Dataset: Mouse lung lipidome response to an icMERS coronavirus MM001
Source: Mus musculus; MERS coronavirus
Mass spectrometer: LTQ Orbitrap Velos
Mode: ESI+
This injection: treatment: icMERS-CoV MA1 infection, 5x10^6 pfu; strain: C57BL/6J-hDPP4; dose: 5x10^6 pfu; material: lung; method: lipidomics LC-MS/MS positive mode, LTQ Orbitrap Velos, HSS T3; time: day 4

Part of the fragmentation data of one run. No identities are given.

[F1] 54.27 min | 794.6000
strong (>30%): 184.1093
medium (5-30%): 735.6587 653.7930 186.0611 185.0780
weak (<5%): 652.7946 611.6835

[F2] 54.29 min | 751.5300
strong (>30%): 733.7126 387.4017 386.3861 367.3715 366.3735 365.3918 364.3691
medium (5-30%): 388.3886 385.4106
weak (<5%): 731.7302 610.8005 415.4359 389.3523 184.1344

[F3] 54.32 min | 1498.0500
strong (>30%): 750.6519 749.6447 748.6633
medium (5-30%): 972.8961 972.0092 949.8326 766.6951 732.6870 731.7673 608.6284 607.5630 386.3787 385.3057 365.2996 364.3076
weak (<5%): 971.0468 609.5535 508.4308

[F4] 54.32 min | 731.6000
strong (>30%): 184.1439
medium (5-30%): 713.7766

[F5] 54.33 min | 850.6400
strong (>30%): 832.7428 796.6741 733.6490 719.7290 577.7175
medium (5-30%): 833.7142 792.6655 791.6256 790.6287 737.5603 729.6183 718.7657 690.5734 666.6334 665.7010 653.7765 651.6515 566.4093

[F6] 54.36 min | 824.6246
strong (>30%): 806.7496 766.7870 765.7488 184.1380
medium (5-30%): 816.1962 788.8788 703.6949 683.7650 671.0873 639.7292 623.6470 526.5558 493.5827 186.1420 185.0977
weak (<5%): 649.9462 601.7815 392.4260

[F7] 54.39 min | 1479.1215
strong (>30%): 1297.6005 184.0732
medium (5-30%): 1297.0308 1285.9248 1257.3141 185.0760
weak (<5%): 1340.1863 1263.4286 1121.5062 1117.2500 742.5176 553.7609 471.1089 442.4268 435.2733 382.4047 267.0081 237.0669

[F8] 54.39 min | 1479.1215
strong (>30%): 930.8684 747.8708 746.3259 744.6740 735.8055 732.8950 731.8593
medium (5-30%): 1172.1473 931.8737 929.8793 760.7751 758.9073 748.8098 747.0599 743.8751 742.7488 736.8471 734.7750

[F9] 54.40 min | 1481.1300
strong (>30%): 747.7747 746.7319 735.6505 734.6671
medium (5-30%): 1421.4127 929.9092 917.8463 761.8232 760.7410 749.8174 748.8180 736.8307 732.6407
weak (<5%): 1422.2633 930.7646 858.7654 832.9393 745.2468

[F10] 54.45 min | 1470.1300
strong (>30%): 735.7036 734.8150
medium (5-30%): 918.8107 749.7633 748.7603 736.6606
weak (<5%): 1411.2806 1410.2883 919.7831 917.7968 750.7838

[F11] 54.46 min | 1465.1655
strong (>30%): 917.7810 734.7051 731.7822
medium (5-30%): 748.7163
weak (<5%): 918.6924 915.9597 745.7971 735.4584 732.8069

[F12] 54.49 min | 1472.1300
strong (>30%): 737.7423 736.7445 735.7412 734.7526
medium (5-30%): 1412.2749 920.8157 919.8536 918.8566 751.7459 750.7455 749.7469 738.6985
weak (<5%): 917.9734 748.7540

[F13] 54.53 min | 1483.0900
strong (>30%): 735.7003 734.7126
medium (5-30%): 766.7238 748.0729 746.7802 736.6249
weak (<5%): 1423.3251 919.6848 820.6830 763.8062 762.8767 750.6593 749.8030 748.8085 738.4364

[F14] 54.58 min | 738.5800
strong (>30%): 186.0773 185.0767 184.0731
medium (5-30%): 187.0810
weak (<5%): 124.9998

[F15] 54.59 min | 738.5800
strong (>30%): 186.0861 185.0641 184.0703
medium (5-30%): 187.0634
weak (<5%): 679.7622 188.0973

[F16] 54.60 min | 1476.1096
strong (>30%): 742.6874 734.7078
medium (5-30%): 1417.2361 925.8837 917.8824 756.7112 748.7216
weak (<5%): 743.5115

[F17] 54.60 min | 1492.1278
strong (>30%): 758.7045 757.7176 756.6962 734.7328
medium (5-30%): 1433.4028 941.9281 917.8064 772.8605 749.7949 748.7528 698.6826 697.6557 574.7132 573.6616
weak (<5%): 843.8754 759.5487 699.7990

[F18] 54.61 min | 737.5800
strong (>30%): 185.0767 184.0731
medium (5-30%): 186.0773
weak (<5%): 187.0810 124.9997

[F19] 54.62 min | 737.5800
strong (>30%): 186.1311 185.1123 184.1116
medium (5-30%): 187.1459

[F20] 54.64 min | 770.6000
strong (>30%): 185.0449 184.0559
medium (5-30%): 727.5936 629.7084 186.0757
weak (<5%): 711.7577 647.6240

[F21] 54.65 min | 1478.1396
strong (>30%): 744.7052 743.7397 742.7335 735.7227 734.6807
medium (5-30%): 1419.2836 1418.2659 918.8212 917.7941 758.8379 757.8184 756.8074 749.7396 748.7684 736.7052
weak (<5%): 926.9028 925.7397 750.9482

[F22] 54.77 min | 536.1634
strong (>30%): 415.0366 299.0616 281.0511 149.0448
medium (5-30%): 359.0280 344.9762 341.0179 326.9657 239.0946 223.0634 221.0840 167.0554
weak (<5%): 503.1069 355.0696 225.0424 147.0656

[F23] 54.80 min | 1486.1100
strong (>30%): 184.0729
medium (5-30%): 1297.4886 1285.8142 478.3312
weak (<5%): 1259.5094 1222.2710 1116.0126 644.4922 529.0552 491.4565 491.4240 416.8052 386.3260 296.7719 294.0258 198.0891 156.1390 125.0000

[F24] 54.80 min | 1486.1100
strong (>30%): 1119.7086 1118.9009 768.7859 736.7432 735.8005 734.7551 718.7206
medium (5-30%): 1367.1306 1212.5533 1120.8986 1005.6597 990.4661 769.8334 751.8228 750.8214 749.3058 744.6985 719.7028

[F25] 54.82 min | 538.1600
strong (>30%): 417.0343 346.9736 301.0587 300.0616 299.0613 283.0480 281.0509 149.0447
medium (5-30%): 416.0370 361.0259 344.9755 343.0150 282.0516 223.0655 221.0840 167.0552 151.0413 150.0435

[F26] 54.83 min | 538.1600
strong (>30%): 521.2733 505.2418
medium (5-30%): 520.6439 283.1216 281.1436
weak (<5%): 504.3314 282.1498

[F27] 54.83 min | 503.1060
strong (>30%): 415.0360 344.9763 299.0614 281.0508 149.0446
medium (5-30%): 359.0276 341.0178 326.9652 239.0944 221.0839 167.0552 147.0653
weak (<5%): 280.2641 264.2696

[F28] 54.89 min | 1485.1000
strong (>30%): 735.7529 734.7295
medium (5-30%): 1119.8590 1118.7915 858.8298 769.7444 767.4896 751.7153 750.6697 749.6383 736.7077 719.5093 716.6459
weak (<5%): 899.8505 768.8147 737.4661 695.6917 308.1447

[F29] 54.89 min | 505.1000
strong (>30%): 346.9740 301.0591 281.0514 149.0448
medium (5-30%): 361.0254 345.9759 344.9761 328.9635 300.0626 299.0628 283.0480 282.0493 221.0827 184.0719 167.0555 151.0415 150.0446 147.0660

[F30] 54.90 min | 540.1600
strong (>30%): 419.0326 303.0563 302.0598 301.0589 285.0455 283.0482 151.0416 149.0448
medium (5-30%): 418.0350 417.0349 348.9716 346.9734 300.0616 299.0616 284.0487 282.0515 281.0510 150.0436

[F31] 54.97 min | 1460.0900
strong (>30%): 736.7551 735.8363 734.7111

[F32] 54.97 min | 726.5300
strong (>30%): 708.6763 366.3287 365.3434 364.3445
medium (5-30%): 707.6947 363.3820 362.3519 361.3566
weak (<5%): 585.6489

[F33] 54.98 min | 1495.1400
strong (>30%): 761.6760 760.7099 735.7055 734.7194
medium (5-30%): 943.8209 917.7620 775.7288 774.7159 749.7482 748.7456
weak (<5%): 1436.2712 1435.2467 944.7631 918.7562

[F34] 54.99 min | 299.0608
strong (>30%): 262.7045 248.9817 243.8751 214.1085 154.0115

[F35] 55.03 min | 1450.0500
strong (>30%): 726.6276 725.6525 724.6629
medium (5-30%): 948.9603 948.0752 734.7383 706.7695 584.6577 583.5529 365.3180 364.4411 361.4043
weak (<5%): 947.1825 723.8774 707.6599 585.6766 366.3301 363.7857

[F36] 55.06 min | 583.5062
strong (>30%): 565.6381 279.3265
medium (5-30%): 547.6202 527.6438 509.6519 491.6003 277.3103 269.2994
weak (<5%): 566.6898 305.3820 297.3589 287.2406 281.3138 271.3301 267.2252 257.2513 201.2080 189.2252

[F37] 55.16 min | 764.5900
strong (>30%): 186.0773 185.0766 184.0730
medium (5-30%): 187.0808
weak (<5%): 124.9996

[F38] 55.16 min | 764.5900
strong (>30%): 186.1358 185.1006 184.1308
medium (5-30%): 705.6473 623.6594 187.0963
weak (<5%): 721.7312 283.3492 188.0103

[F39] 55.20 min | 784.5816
strong (>30%): 725.6168 724.6409 184.0795
medium (5-30%): 723.6671 600.6355
weak (<5%): 601.6227 599.6349 184.9808

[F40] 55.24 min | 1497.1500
strong (>30%): 762.7667 761.7677 760.8015 736.7515 735.7811 734.7844
medium (5-30%): 1437.3573 945.8353 944.9607 918.8434 776.7856 775.7688 774.7747 763.7590 750.7704 749.7950 748.7811 737.7614

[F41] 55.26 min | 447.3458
strong (>30%): 289.1335 141.1074
medium (5-30%): 307.1816 99.0959 85.1120
weak (<5%): 431.2619 149.1258 141.8812

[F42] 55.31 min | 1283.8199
strong (>30%): 1266.1653 760.6803
medium (5-30%): 1264.8296 1241.7269 1122.0162 973.9332 923.9073 864.0090 777.6846 744.9005 634.3235 562.5717
weak (<5%): 761.7522 658.4887 506.8553 456.3943

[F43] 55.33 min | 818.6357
strong (>30%): 760.8174 677.6680 184.0919
medium (5-30%): 759.7285 678.2869 633.7798 605.7874
weak (<5%): 802.1233 788.9521 720.9264 636.0262 634.8699 506.3132 478.5076

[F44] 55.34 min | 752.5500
strong (>30%): 734.6906 392.3794 391.3711 390.3629 389.3827 388.3685 366.3562 365.3395 364.3461
medium (5-30%): 611.6630 387.3784 363.3353 362.3828 361.4249

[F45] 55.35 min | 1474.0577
strong (>30%): 750.5801 724.6057
medium (5-30%): 973.0487 946.8411 782.7012 640.7323 609.6256 390.2913 387.4081 364.2878 361.2978
weak (<5%): 774.7497 751.4637 738.8225 736.7651 732.6420 706.6140 583.6113

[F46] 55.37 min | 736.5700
strong (>30%): 184.0730
medium (5-30%): 186.0773 185.0766
weak (<5%): 124.9997

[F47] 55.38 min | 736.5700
strong (>30%): 185.0312 184.0411
medium (5-30%): 186.0321

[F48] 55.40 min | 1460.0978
strong (>30%): 885.8314 884.7905 762.7617 761.7946
medium (5-30%): 941.7919 760.8819 744.8047 700.7694
weak (<5%): 1443.6207 944.9998 943.1741 770.6980 766.9514 757.9692 736.7745 718.5462 629.5223 308.0877

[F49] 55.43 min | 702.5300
strong (>30%): 684.7021 366.3658 365.3652 364.3549
medium (5-30%): 390.3667 389.4317 339.3625 338.3846 337.3918
weak (<5%): 683.8816 561.6552 388.3861

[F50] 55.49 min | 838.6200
strong (>30%): 184.1165
medium (5-30%): 653.7659 186.0948 185.0764
weak (<5%): 187.0640

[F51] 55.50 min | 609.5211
strong (>30%): 591.6502 355.1403 305.3660 279.3382
medium (5-30%): 592.5826 535.6650 517.7375 371.1442 287.2533 285.2983 281.0978 269.2452 221.2632
weak (<5%): 577.3972 553.4631 277.3136 203.2536 175.1579

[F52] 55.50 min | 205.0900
strong (>30%): 205.0865 163.9676 163.8215 130.1636

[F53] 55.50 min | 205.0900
strong (>30%): 163.9889 149.0287
medium (5-30%): 187.1957

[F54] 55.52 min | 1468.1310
strong (>30%): 735.7133 734.7422
medium (5-30%): 917.7996 749.7596 748.7544
weak (<5%): 1409.2633 918.8055

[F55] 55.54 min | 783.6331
strong (>30%): 724.6100 184.1018
medium (5-30%): 765.8342 723.6383 600.6467
weak (<5%): 599.6986

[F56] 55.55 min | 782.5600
strong (>30%): 723.6451
medium (5-30%): 599.6907 184.2023
weak (<5%): 724.3641

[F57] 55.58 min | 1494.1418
strong (>30%): 760.7278 734.6910
medium (5-30%): 1435.3047 943.9370 917.7610 774.7486 748.7599
weak (<5%): 761.7513 735.4481

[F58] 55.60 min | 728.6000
strong (>30%): 587.6832
medium (5-30%): 710.7174 586.7261 585.7008
weak (<5%): 566.6815 548.6877

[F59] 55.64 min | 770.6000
strong (>30%): 629.6605 184.0805
medium (5-30%): 628.7307 627.6731
weak (<5%): 184.9396

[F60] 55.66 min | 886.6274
strong (>30%): 826.6742 184.0450
medium (5-30%): 868.8876 832.7628 788.7305 630.4242 604.4583 544.6208 526.5111 504.4551 478.4996
weak (<5%): 868.2495 769.8060 613.7425 612.7027 600.6044 505.5084 280.1315
